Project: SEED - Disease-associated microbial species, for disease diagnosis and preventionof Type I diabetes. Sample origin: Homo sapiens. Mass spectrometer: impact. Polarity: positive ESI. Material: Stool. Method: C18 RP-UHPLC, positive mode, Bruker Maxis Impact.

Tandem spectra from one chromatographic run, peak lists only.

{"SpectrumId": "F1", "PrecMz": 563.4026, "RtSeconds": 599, "peaks": [[561.4245, 999], [505.3497, 112], [467.8203, 86], [467.3186, 83], [447.3044, 123], [438.8051, 96], [438.3019, 108], [409.2793, 122], [389.2595, 156], [371.2505, 87], [331.2141, 87], [226.9568, 466], [158.9676, 254], [90.9781, 104]]}

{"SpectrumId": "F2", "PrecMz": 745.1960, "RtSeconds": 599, "peaks": [[745.1980, 999], [743.5065, 72], [741.5942, 42], [729.7572, 40], [729.5075, 38], [729.2658, 39], [726.5108, 69], [726.2523, 41], [726.1860, 37], [726.0024, 72], [725.8561, 71], [725.7539, 60], [725.5079, 106], [262.2585, 99]]}

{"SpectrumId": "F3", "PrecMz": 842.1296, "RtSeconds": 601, "peaks": [[838.5894, 765], [838.2595, 940], [795.5623, 568], [737.5192, 809], [679.4769, 912], [621.4315, 880], [563.3906, 931], [505.3445, 964], [447.3025, 999], [389.2592, 723], [186.1271, 473], [175.1364, 653], [157.1063, 512], [117.0933, 705]]}

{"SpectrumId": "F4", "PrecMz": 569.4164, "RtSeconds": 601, "peaks": [[566.4067, 160], [564.3907, 122], [563.3893, 279], [505.3449, 237], [467.3200, 120], [448.3028, 105], [447.3065, 281], [438.2988, 129], [409.2752, 162], [389.2583, 220], [315.1637, 112], [226.9566, 999], [158.9683, 665], [90.9781, 224]]}

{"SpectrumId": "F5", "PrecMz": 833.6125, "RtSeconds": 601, "peaks": [[832.0765, 277], [831.8240, 307], [830.5806, 634], [830.0820, 999], [829.5765, 297], [737.5244, 276], [679.4752, 264], [621.4341, 380], [563.3890, 333], [505.3459, 427], [447.3015, 442], [389.2598, 337], [175.1364, 330], [117.0936, 351]]}

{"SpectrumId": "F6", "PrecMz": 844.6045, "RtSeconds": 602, "peaks": [[844.6041, 999], [841.9388, 7], [737.5218, 5], [679.4745, 7], [621.4323, 8], [563.3896, 7], [505.3473, 7], [447.3041, 7], [389.2595, 5], [117.0931, 6]]}

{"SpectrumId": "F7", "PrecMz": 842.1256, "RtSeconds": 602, "peaks": [[838.5961, 800], [838.2629, 678], [795.5637, 573], [737.5204, 696], [679.4777, 919], [621.4326, 934], [563.3901, 999], [505.3467, 894], [447.3016, 904], [389.2583, 655], [186.1281, 498], [175.1372, 420], [157.1077, 455], [117.0929, 508]]}

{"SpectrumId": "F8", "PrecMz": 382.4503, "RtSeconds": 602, "peaks": [[382.4505, 999], [270.3223, 37], [130.1621, 37], [107.9694, 24]]}

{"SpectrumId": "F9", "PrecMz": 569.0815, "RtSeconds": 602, "peaks": [[566.9099, 102], [566.4042, 103], [564.3953, 100], [563.3898, 197], [505.3470, 205], [447.3037, 340], [438.3029, 103], [409.2736, 138], [389.2590, 232], [371.2495, 127], [313.2076, 144], [226.9571, 999], [158.9671, 554], [90.9782, 193]]}

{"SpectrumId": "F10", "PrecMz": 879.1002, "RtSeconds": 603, "peaks": [[846.6094, 65], [846.1085, 180], [845.6074, 450], [845.1055, 824], [844.6042, 999]]}

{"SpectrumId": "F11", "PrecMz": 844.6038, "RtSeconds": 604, "peaks": [[844.6036, 999], [841.9373, 6], [737.5203, 5], [679.4755, 6], [621.4329, 7], [563.3905, 7], [505.3463, 7], [447.3027, 6], [389.2604, 5], [117.0933, 5]]}

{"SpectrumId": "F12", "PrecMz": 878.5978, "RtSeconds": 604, "peaks": [[846.6121, 63], [846.1076, 233], [845.6064, 544], [845.1062, 935], [844.6033, 999]]}

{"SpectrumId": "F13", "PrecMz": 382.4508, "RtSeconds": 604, "peaks": [[382.4505, 999], [130.1624, 34]]}

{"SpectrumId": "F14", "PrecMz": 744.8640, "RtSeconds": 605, "peaks": [[744.8647, 999], [742.5234, 24], [741.7560, 26], [741.5145, 40], [741.2662, 28], [729.7585, 48], [729.5021, 43], [729.2541, 67], [729.0071, 38], [726.2504, 25], [726.0084, 31], [725.7561, 38], [725.5096, 34], [525.3752, 25]]}

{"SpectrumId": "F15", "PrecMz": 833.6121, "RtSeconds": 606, "peaks": [[832.0693, 113], [831.8262, 82], [831.5800, 120], [831.0823, 238], [830.5812, 636], [830.0806, 999], [829.5789, 334], [679.4750, 76], [621.4316, 76], [563.3903, 76], [505.3471, 77], [447.3042, 101], [389.2588, 67], [175.1365, 62]]}

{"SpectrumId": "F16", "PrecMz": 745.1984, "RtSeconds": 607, "peaks": [[745.1980, 999], [743.5020, 37], [743.2480, 22], [742.5312, 19], [729.7638, 18], [729.5072, 53], [729.2576, 47], [729.0051, 28], [726.2543, 18], [725.7491, 22], [725.5110, 27], [496.3389, 22], [467.3234, 19], [409.2752, 25]]}

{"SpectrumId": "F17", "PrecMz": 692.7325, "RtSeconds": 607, "peaks": [[692.7295, 999], [690.4688, 53], [689.8005, 34], [689.5096, 70], [689.2353, 36], [681.7202, 33], [681.4616, 38], [679.2721, 32], [627.4444, 63], [625.4344, 65], [414.3049, 34], [226.9561, 104], [216.9256, 61], [158.9681, 59]]}

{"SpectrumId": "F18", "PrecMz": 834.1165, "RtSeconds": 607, "peaks": [[832.5803, 162], [832.3275, 92], [832.0740, 220], [831.8255, 149], [831.5798, 184], [831.0842, 426], [830.5825, 999], [830.0818, 579], [621.4334, 113], [563.3909, 93], [505.3453, 116], [447.3030, 134], [389.2599, 100], [175.1359, 92]]}

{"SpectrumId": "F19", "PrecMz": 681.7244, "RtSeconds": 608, "peaks": [[681.7231, 568], [679.4720, 125], [679.2581, 52], [679.2085, 32], [679.0653, 103], [678.8575, 73], [678.6623, 31], [678.5985, 41], [678.4645, 50], [366.1460, 247], [365.1447, 999], [338.1161, 132], [337.1117, 524]]}

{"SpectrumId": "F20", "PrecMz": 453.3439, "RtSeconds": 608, "peaks": [[453.3446, 96], [451.4210, 120], [450.4157, 119], [205.0499, 33], [188.0448, 101], [187.0406, 999]]}

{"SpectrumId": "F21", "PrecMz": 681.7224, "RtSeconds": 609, "peaks": [[681.7253, 541], [679.4735, 92], [679.2643, 50], [679.0557, 36], [678.8596, 42], [678.6560, 57], [678.4807, 48], [366.1487, 247], [365.1436, 999], [338.1166, 66], [337.1125, 442]]}

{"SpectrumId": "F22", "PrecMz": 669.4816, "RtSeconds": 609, "peaks": [[669.4833, 999], [667.7933, 75], [667.5689, 33], [667.4597, 107], [667.2134, 88], [666.9670, 129], [666.7196, 168], [666.4726, 284], [666.2208, 302], [666.0884, 27], [665.9728, 196], [365.1436, 34], [226.9556, 37], [158.9685, 38]]}

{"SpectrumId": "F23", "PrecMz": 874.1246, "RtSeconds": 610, "peaks": [[874.1271, 999], [872.6156, 40], [872.2867, 22], [871.9509, 22], [871.6202, 9], [845.6117, 13], [845.1042, 36], [844.6036, 45], [795.5676, 8], [621.4272, 8], [563.3870, 10], [505.3483, 9], [447.3035, 12], [157.1270, 8]]}

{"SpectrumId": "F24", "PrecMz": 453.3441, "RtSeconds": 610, "peaks": [[453.3418, 100], [451.4208, 116], [451.2889, 30], [450.4186, 217], [205.0527, 103], [188.0431, 86], [187.0396, 999]]}

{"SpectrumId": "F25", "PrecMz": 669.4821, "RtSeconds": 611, "peaks": [[669.4836, 999], [667.7920, 43], [667.7144, 34], [667.4631, 110], [667.2332, 77], [666.9697, 133], [666.7202, 204], [666.5377, 37], [666.4716, 356], [666.2177, 247], [665.9679, 181], [365.1424, 49], [226.9565, 83], [158.9672, 38]]}

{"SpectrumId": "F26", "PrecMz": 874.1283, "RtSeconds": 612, "peaks": [[874.1270, 999], [872.6176, 44], [872.2856, 10], [871.9489, 11], [871.6169, 9], [795.5583, 6], [737.5198, 7], [679.4744, 7], [621.4299, 10], [563.3868, 7], [505.3456, 9], [447.3018, 7], [389.2596, 6], [117.0932, 6]]}

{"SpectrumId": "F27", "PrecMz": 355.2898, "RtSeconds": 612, "peaks": [[355.2894, 999], [90.9781, 123], [80.9499, 42]]}

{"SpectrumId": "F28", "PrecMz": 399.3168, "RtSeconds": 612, "peaks": [[399.3174, 999], [397.4701, 19], [397.3031, 21], [396.4642, 30], [158.9670, 17], [129.9896, 40]]}

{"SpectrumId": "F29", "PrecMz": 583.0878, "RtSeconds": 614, "peaks": [[580.4006, 297], [505.3492, 441], [496.8427, 320], [496.3433, 396], [467.3202, 482], [447.3034, 999], [438.2998, 682], [409.2771, 711], [389.2599, 844], [380.2552, 569], [351.2325, 470], [331.2162, 337], [157.1075, 277], [117.0935, 386]]}

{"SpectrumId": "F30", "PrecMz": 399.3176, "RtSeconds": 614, "peaks": [[399.3172, 999], [397.4706, 21], [397.3426, 22], [397.3029, 39], [396.4647, 51], [311.3068, 17]]}

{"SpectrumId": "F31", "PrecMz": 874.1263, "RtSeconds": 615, "peaks": [[874.1277, 999], [872.6183, 30], [871.9479, 8], [737.5180, 7], [679.4747, 9], [621.4332, 7], [563.3886, 9], [505.3459, 8], [447.3032, 7]]}

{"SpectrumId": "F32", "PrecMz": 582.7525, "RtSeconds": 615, "peaks": [[580.3981, 586], [580.0684, 384], [505.3450, 596], [496.3419, 468], [467.3225, 551], [447.3040, 999], [438.2988, 832], [409.2789, 805], [389.2601, 868], [380.2549, 638], [351.2343, 373], [313.2058, 500], [175.1374, 354], [117.0936, 478]]}

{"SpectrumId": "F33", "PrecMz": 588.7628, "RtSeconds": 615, "peaks": [[563.3902, 732], [505.3444, 859], [496.3421, 370], [467.3232, 428], [448.3041, 302], [447.3047, 999], [438.8034, 240], [438.2990, 539], [409.2774, 314], [389.2605, 806], [380.2554, 478], [331.2166, 279], [313.2039, 305], [117.0933, 303]]}

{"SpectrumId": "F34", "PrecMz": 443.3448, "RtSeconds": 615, "peaks": [[443.3459, 999], [441.3285, 37], [441.2929, 19], [440.5193, 68], [389.1844, 57], [333.1150, 23], [315.1060, 55], [287.1069, 17], [259.0413, 52], [179.0714, 22], [177.0339, 19]]}

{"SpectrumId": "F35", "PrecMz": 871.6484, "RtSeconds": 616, "peaks": [[853.6056, 469], [795.5606, 636], [737.5201, 804], [680.4810, 386], [679.4784, 831], [621.4346, 999], [563.3906, 853], [505.3471, 946], [447.3039, 950], [389.2599, 721], [186.1283, 557], [175.1374, 619], [157.1252, 391], [117.0935, 707]]}

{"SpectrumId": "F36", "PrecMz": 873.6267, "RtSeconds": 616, "peaks": [[873.6268, 999], [871.9482, 7], [737.5191, 6], [679.4760, 7], [621.4307, 8], [563.3902, 8], [505.3480, 7], [447.3038, 7]]}

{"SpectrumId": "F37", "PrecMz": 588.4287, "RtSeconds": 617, "peaks": [[563.3885, 588], [505.3459, 723], [467.3208, 387], [448.3089, 313], [447.3031, 999], [438.2971, 275], [409.7778, 249], [409.2755, 291], [389.2614, 908], [380.2578, 244], [331.2174, 311], [313.2061, 280], [175.1366, 293], [117.0938, 331]]}

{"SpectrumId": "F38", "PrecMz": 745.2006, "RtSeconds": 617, "peaks": [[745.1992, 999], [743.5099, 15], [743.1018, 11], [729.7622, 30], [729.5089, 47], [729.2563, 47], [729.0057, 30], [679.4803, 15], [554.3857, 13], [525.3646, 14], [496.3446, 23], [467.3188, 15], [438.2945, 18], [389.2629, 11]]}

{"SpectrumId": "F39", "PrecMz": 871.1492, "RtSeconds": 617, "peaks": [[853.6089, 414], [795.5588, 654], [737.5222, 699], [679.4771, 759], [622.4366, 396], [621.4335, 999], [563.3904, 933], [505.3481, 788], [447.3037, 806], [389.2613, 648], [233.1801, 431], [186.1289, 650], [175.1377, 617], [117.0936, 591]]}

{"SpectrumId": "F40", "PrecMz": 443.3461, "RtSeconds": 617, "peaks": [[443.3457, 999], [441.3335, 30], [440.5224, 26], [389.1772, 41], [333.1129, 38], [315.1040, 26], [259.0411, 24], [179.0711, 31]]}

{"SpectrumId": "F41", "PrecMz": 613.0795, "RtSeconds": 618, "peaks": [[610.4385, 85], [610.0977, 200], [609.7639, 149], [609.4344, 42], [591.4205, 63], [591.0827, 223], [590.7495, 501], [590.4174, 999], [590.0825, 926], [317.1805, 32]]}

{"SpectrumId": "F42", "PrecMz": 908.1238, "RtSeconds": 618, "peaks": [[875.6335, 63], [875.1326, 223], [874.6316, 465], [874.1285, 911], [873.6281, 999]]}

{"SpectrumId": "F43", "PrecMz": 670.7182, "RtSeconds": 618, "peaks": [[670.7203, 999], [668.5516, 44], [668.4785, 45], [668.1424, 31], [667.7981, 31], [667.4629, 54], [667.2305, 41], [666.9653, 32], [467.3196, 34], [414.3104, 73], [385.2484, 41], [339.2779, 35], [265.9695, 37], [226.9548, 70]]}

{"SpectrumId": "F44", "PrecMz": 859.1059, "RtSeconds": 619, "peaks": [[859.1051, 999], [857.2750, 104], [856.9472, 70], [795.5671, 41], [737.5183, 49], [679.4799, 54], [621.4340, 47], [563.3873, 52], [505.3464, 45], [447.3045, 72], [389.2632, 41], [233.1803, 30], [175.1382, 36], [117.0942, 57]]}

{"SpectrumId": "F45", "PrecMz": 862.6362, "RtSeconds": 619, "peaks": [[860.9523, 108], [860.6114, 101], [860.1088, 255], [859.6068, 606], [859.1057, 999], [858.6053, 314], [737.5226, 74], [679.4779, 72], [621.4350, 67], [563.3904, 76], [505.3473, 83], [447.3054, 106], [175.1370, 79], [117.0940, 84]]}

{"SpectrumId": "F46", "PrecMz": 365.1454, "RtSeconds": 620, "peaks": [[365.1451, 999], [243.1054, 84], [226.9583, 103], [161.0216, 31], [158.9678, 221], [105.0349, 39], [90.9787, 349]]}

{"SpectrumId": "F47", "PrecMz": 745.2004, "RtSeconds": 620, "peaks": [[745.2009, 999], [743.5120, 21], [743.2982, 13], [729.9994, 12], [729.7581, 27], [729.5084, 47], [729.2599, 40], [729.0074, 36], [467.3231, 11], [447.3040, 11], [438.8002, 11], [438.2991, 17], [409.2778, 15], [389.2608, 10]]}

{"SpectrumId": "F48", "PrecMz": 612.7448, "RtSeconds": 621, "peaks": [[611.1053, 33], [610.7692, 72], [610.4340, 268], [610.0999, 519], [609.7654, 999], [609.4301, 732], [591.0886, 70], [590.7529, 168], [590.4167, 279], [590.0832, 261]]}

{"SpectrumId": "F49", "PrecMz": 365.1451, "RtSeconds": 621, "peaks": [[365.1460, 999], [243.1053, 104], [226.9548, 75], [158.9671, 217], [105.0364, 49], [90.9785, 357]]}

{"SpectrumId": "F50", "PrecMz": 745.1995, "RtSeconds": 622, "peaks": [[745.2000, 999], [743.5143, 15], [741.5098, 11], [737.5203, 10], [729.7628, 22], [729.5064, 47], [729.2581, 46], [729.0080, 24], [679.4755, 10], [525.3642, 9], [496.3452, 14], [467.3228, 14], [438.2999, 12], [409.2781, 9]]}

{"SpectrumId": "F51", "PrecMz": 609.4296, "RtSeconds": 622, "peaks": [[609.4293, 999], [607.5394, 12], [607.4844, 6], [607.4445, 6], [606.5267, 7], [606.4752, 10], [591.0932, 6], [590.7504, 15], [590.4153, 34], [590.0834, 31], [505.3474, 6], [467.3232, 6], [447.3041, 8], [389.2605, 6]]}

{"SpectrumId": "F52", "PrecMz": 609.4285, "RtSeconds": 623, "peaks": [[609.4298, 999], [607.5449, 11], [590.7519, 12], [590.4159, 17], [590.0819, 19], [563.3870, 6], [505.3505, 7], [467.3201, 6], [447.3071, 5], [389.2640, 7]]}

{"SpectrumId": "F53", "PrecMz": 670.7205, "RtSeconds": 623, "peaks": [[670.7177, 999], [668.5692, 33], [668.5160, 42], [668.4700, 39], [667.8054, 33], [667.4592, 90], [667.2095, 83], [666.9739, 24], [599.4763, 27], [554.8972, 28], [389.2529, 30], [265.9673, 27], [226.9581, 38], [117.0926, 24]]}

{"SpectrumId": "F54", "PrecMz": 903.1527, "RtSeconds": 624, "peaks": [[903.1510, 999], [901.6404, 92], [901.3051, 34], [900.9658, 27], [874.6287, 11], [874.1267, 51], [873.6295, 47], [737.5211, 9], [679.4844, 9], [621.4345, 13], [563.3871, 10], [447.3059, 10], [186.1299, 10], [117.0931, 10]]}

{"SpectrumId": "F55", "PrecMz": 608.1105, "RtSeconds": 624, "peaks": [[606.5333, 390], [606.4703, 417], [605.4659, 939], [590.4142, 430], [590.0876, 455], [563.3942, 612], [505.3467, 569], [467.3224, 458], [447.3063, 999], [438.3004, 472], [409.2812, 537], [389.2632, 423], [265.9709, 404], [226.9589, 325]]}

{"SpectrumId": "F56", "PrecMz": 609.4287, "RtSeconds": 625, "peaks": [[609.4292, 999], [505.3478, 8]]}

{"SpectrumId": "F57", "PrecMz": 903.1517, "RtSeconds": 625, "peaks": [[903.1511, 999], [901.6402, 53], [901.3051, 15], [900.9708, 12], [874.1280, 9], [873.6287, 14], [795.5686, 7], [737.5230, 11], [679.4793, 10], [621.4324, 11], [563.3888, 8], [505.3448, 10], [447.3050, 9], [186.1286, 8]]}

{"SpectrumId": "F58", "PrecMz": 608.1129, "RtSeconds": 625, "peaks": [[606.4670, 283], [605.4730, 496], [563.3898, 489], [505.3443, 768], [496.3409, 430], [467.8230, 311], [467.3205, 434], [447.3044, 999], [438.2972, 546], [409.2779, 354], [389.2599, 646], [380.2543, 300], [331.2143, 330], [186.1273, 336]]}

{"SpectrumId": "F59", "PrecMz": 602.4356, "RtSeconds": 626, "peaks": [[600.0814, 635], [599.7490, 903], [599.4140, 929], [505.3497, 457], [467.3223, 517], [447.3036, 816], [438.8015, 374], [438.2984, 591], [409.2793, 999], [389.2619, 670], [380.7586, 348], [380.2542, 725], [315.1654, 398], [117.0928, 340]]}

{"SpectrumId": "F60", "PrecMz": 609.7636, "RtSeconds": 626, "peaks": [[609.7638, 999], [563.3887, 6], [505.3469, 6], [447.3049, 7], [389.2631, 6]]}

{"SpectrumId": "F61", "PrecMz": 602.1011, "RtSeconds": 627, "peaks": [[600.0825, 430], [599.7469, 999], [599.4139, 867], [505.3447, 348], [467.3207, 327], [447.3028, 623], [438.3003, 464], [409.7783, 256], [409.2781, 608], [389.2621, 616], [380.2542, 478], [351.2314, 304], [315.1646, 263], [313.2074, 293]]}

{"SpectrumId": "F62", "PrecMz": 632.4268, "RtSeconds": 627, "peaks": [[610.7665, 75], [610.4319, 260], [610.0977, 682], [609.7632, 999], [609.4301, 954], [609.0924, 38], [226.9572, 106], [158.9670, 43]]}

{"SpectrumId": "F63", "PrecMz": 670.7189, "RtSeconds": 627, "peaks": [[670.7177, 999], [668.4937, 37], [668.1274, 31], [667.7930, 29], [667.7128, 20], [667.4672, 86], [667.2097, 50], [621.4235, 29], [609.4330, 25], [599.4761, 46], [447.3029, 23], [383.2353, 21], [265.9666, 34], [226.9554, 37]]}

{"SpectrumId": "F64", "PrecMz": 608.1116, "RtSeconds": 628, "peaks": [[563.3930, 679], [505.3470, 835], [496.8429, 293], [496.3421, 390], [467.3230, 508], [447.3032, 935], [438.8009, 296], [438.2984, 619], [409.2800, 541], [389.2600, 999], [380.2553, 316], [331.2181, 345], [313.2057, 302], [117.0934, 356]]}

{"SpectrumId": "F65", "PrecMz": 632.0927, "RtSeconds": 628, "peaks": [[610.7645, 62], [610.4308, 237], [610.0986, 671], [609.7642, 999], [609.4308, 894], [226.9567, 70], [158.9686, 33]]}

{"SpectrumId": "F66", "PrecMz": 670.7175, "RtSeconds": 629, "peaks": [[670.7180, 999], [668.5461, 27], [668.4647, 64], [668.1277, 33], [667.7975, 48], [667.5084, 61], [667.4617, 78], [609.7514, 27], [599.4780, 89], [496.3384, 27], [467.3189, 36], [365.1438, 49], [226.9547, 42], [117.0924, 26]]}

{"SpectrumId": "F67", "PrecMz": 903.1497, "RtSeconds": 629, "peaks": [[903.1512, 999], [901.6411, 20], [795.5657, 6], [737.5212, 7], [679.4763, 8], [621.4364, 8], [563.3903, 7], [505.3487, 7], [447.3067, 7], [389.2605, 6]]}

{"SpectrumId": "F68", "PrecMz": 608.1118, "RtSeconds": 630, "peaks": [[563.3913, 883], [505.3472, 900], [496.3450, 459], [467.3190, 621], [447.3046, 999], [438.7991, 441], [438.2988, 516], [409.2792, 570], [389.2607, 754], [380.2568, 549], [331.2175, 352], [313.2040, 424], [175.1371, 384], [117.0930, 340]]}

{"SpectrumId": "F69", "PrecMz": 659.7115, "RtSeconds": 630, "peaks": [[659.7115, 999], [658.1294, 91], [657.7758, 85], [657.5258, 106], [657.4521, 68], [656.4638, 59], [656.2012, 36], [609.7616, 42], [609.4365, 34], [554.3820, 27], [525.8736, 33], [463.3650, 29], [438.2937, 44], [216.9278, 28]]}

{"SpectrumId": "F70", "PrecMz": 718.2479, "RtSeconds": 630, "peaks": [[718.2493, 999], [716.6860, 55], [716.4999, 73], [715.5704, 69], [715.4835, 48], [715.2397, 36], [714.9978, 56], [714.7513, 73], [714.5718, 89], [714.4954, 75], [708.0892, 33], [707.2435, 45], [706.9964, 52], [403.2567, 55]]}

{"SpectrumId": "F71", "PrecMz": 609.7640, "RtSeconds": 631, "peaks": [[609.7637, 999], [563.3929, 6], [447.3041, 6], [389.2612, 5]]}

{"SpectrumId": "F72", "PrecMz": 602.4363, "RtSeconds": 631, "peaks": [[600.0820, 557], [599.7471, 824], [599.4145, 839], [505.3479, 574], [496.3444, 465], [467.3215, 777], [447.3039, 999], [438.2996, 959], [409.2787, 872], [389.2618, 879], [380.2566, 734], [351.2366, 435], [313.2065, 440], [117.0935, 460]]}

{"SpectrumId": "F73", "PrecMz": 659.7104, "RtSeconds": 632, "peaks": [[659.7112, 999], [658.1261, 106], [657.7925, 57], [657.5284, 112], [657.3915, 46], [656.2067, 33], [609.7661, 33], [609.4313, 47], [592.5388, 29], [463.3643, 63], [454.3030, 25], [438.3048, 35], [419.2590, 27], [158.9673, 28]]}

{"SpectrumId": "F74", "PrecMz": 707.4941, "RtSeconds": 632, "peaks": [[707.4962, 999], [705.9413, 86], [705.5467, 36], [705.4853, 62], [705.4428, 77], [704.7377, 34], [704.4882, 32], [704.2343, 43], [703.9822, 39], [693.2397, 29], [366.1474, 143], [365.1449, 520], [227.2067, 38], [226.9569, 39]]}

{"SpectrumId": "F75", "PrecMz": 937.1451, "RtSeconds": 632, "peaks": [[935.3215, 36], [904.6499, 74], [904.1544, 215], [903.6539, 554], [903.1511, 940], [902.6490, 999]]}

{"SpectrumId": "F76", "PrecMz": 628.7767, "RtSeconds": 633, "peaks": [[628.7756, 659], [626.5206, 68], [625.5117, 118], [625.4481, 39], [610.4314, 168], [610.0979, 540], [609.7653, 891], [609.4304, 999], [318.1826, 38], [317.1803, 212]]}

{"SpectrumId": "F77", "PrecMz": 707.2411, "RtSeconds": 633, "peaks": [[707.2414, 999], [705.5541, 38], [705.4423, 105], [704.4836, 43], [704.2353, 47], [703.9915, 63], [703.7535, 72], [703.4906, 58], [670.7141, 35], [609.7629, 32], [367.1509, 38], [366.1472, 163], [365.1448, 675], [226.9581, 66]]}

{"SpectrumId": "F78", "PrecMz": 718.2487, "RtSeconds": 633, "peaks": [[718.2501, 999], [716.6955, 63], [716.5030, 54], [715.5773, 100], [715.5273, 55], [715.5018, 51], [715.2454, 33], [714.7394, 89], [714.5734, 78], [708.4911, 38], [708.2899, 47], [708.0914, 67], [707.8780, 34], [706.9875, 36]]}

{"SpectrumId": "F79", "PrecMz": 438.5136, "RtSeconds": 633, "peaks": [[438.5140, 999], [436.4045, 560], [436.3301, 23], [436.2887, 39], [270.3235, 24], [82.9469, 24]]}

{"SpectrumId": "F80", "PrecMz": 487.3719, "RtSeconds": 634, "peaks": [[487.3732, 999], [485.3600, 48], [484.4587, 20], [226.9567, 31], [218.9251, 29], [216.9275, 20], [158.9677, 68], [129.9891, 22], [100.1145, 42]]}

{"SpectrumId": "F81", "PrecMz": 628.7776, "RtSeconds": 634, "peaks": [[628.7770, 999], [626.5174, 34], [626.4699, 14], [626.4326, 16], [625.5149, 75], [625.4491, 17], [610.7700, 21], [610.4304, 67], [610.0995, 182], [609.7635, 360], [609.4290, 380], [318.1841, 35], [317.1803, 261], [226.9565, 15]]}

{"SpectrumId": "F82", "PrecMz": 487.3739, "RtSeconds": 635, "peaks": [[487.3715, 999], [485.3643, 48], [485.3020, 26], [216.9291, 20], [158.9674, 56], [100.1136, 52], [90.9773, 29]]}

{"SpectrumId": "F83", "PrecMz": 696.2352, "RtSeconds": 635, "peaks": [[696.2349, 999], [693.6019, 44], [693.4866, 115], [693.2339, 107], [692.9836, 141], [692.8268, 98], [692.7313, 149], [692.4811, 136], [682.2174, 59], [681.9771, 57], [681.7221, 84], [681.4722, 55], [627.4590, 52], [226.9582, 125]]}

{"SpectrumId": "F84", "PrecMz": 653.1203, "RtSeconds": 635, "peaks": [[653.1195, 403], [651.4594, 110], [649.4612, 40], [629.7811, 58], [629.4454, 111], [629.1118, 196], [628.7776, 228], [628.1115, 32], [610.0927, 62], [609.7613, 75], [609.4269, 100], [339.1176, 32], [338.1158, 217], [337.1131, 999]]}

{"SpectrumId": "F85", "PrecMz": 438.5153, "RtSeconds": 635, "peaks": [[438.5150, 999], [436.4055, 636], [436.3298, 24], [436.2895, 29]]}

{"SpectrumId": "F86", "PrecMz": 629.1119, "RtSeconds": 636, "peaks": [[629.1113, 999], [627.5182, 11], [627.4523, 14], [626.5215, 13], [626.4346, 8], [625.5198, 14], [610.4303, 18], [610.0979, 47], [609.7628, 98], [609.4280, 109], [447.3034, 9], [380.2566, 8], [318.1841, 14], [317.1781, 61]]}

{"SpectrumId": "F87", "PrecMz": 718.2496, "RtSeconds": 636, "peaks": [[718.2494, 999], [716.6959, 80], [716.5004, 85], [716.1583, 43], [715.5500, 66], [715.5089, 41], [714.9980, 30], [714.7422, 57], [714.5681, 62], [708.0768, 30], [706.9916, 43], [675.4995, 26], [648.4793, 33], [226.9548, 57]]}

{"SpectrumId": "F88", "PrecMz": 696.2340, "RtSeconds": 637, "peaks": [[696.2360, 999], [693.5796, 42], [693.4863, 74], [693.2219, 82], [693.1614, 45], [692.9814, 62], [692.8221, 107], [692.7289, 90], [692.4728, 43], [659.7121, 39], [647.4824, 34], [627.4544, 47], [226.9571, 97], [158.9700, 33]]}

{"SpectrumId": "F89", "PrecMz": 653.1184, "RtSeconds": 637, "peaks": [[653.1190, 246], [651.4641, 127], [629.7805, 114], [629.4460, 215], [629.1114, 444], [628.7780, 500], [628.4413, 42], [628.1030, 38], [610.0967, 33], [609.4295, 34], [338.1165, 167], [337.1129, 999]]}

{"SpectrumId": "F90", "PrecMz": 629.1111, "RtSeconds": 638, "peaks": [[629.1107, 999], [627.4532, 7], [626.5158, 8], [625.5165, 7], [621.4337, 6], [610.0992, 9], [609.7634, 18], [609.4273, 23], [563.3908, 6], [505.3458, 7], [447.3014, 6], [438.2971, 5], [389.2585, 6], [317.1811, 15]]}

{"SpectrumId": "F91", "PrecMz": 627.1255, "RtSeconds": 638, "peaks": [[625.5192, 999], [621.4339, 294], [609.7675, 399], [609.4261, 422], [563.3865, 260], [505.3457, 366], [496.3451, 336], [467.3228, 296], [447.3019, 335], [438.2971, 332], [389.2599, 414], [380.2523, 287], [317.1794, 805], [226.9582, 249]]}
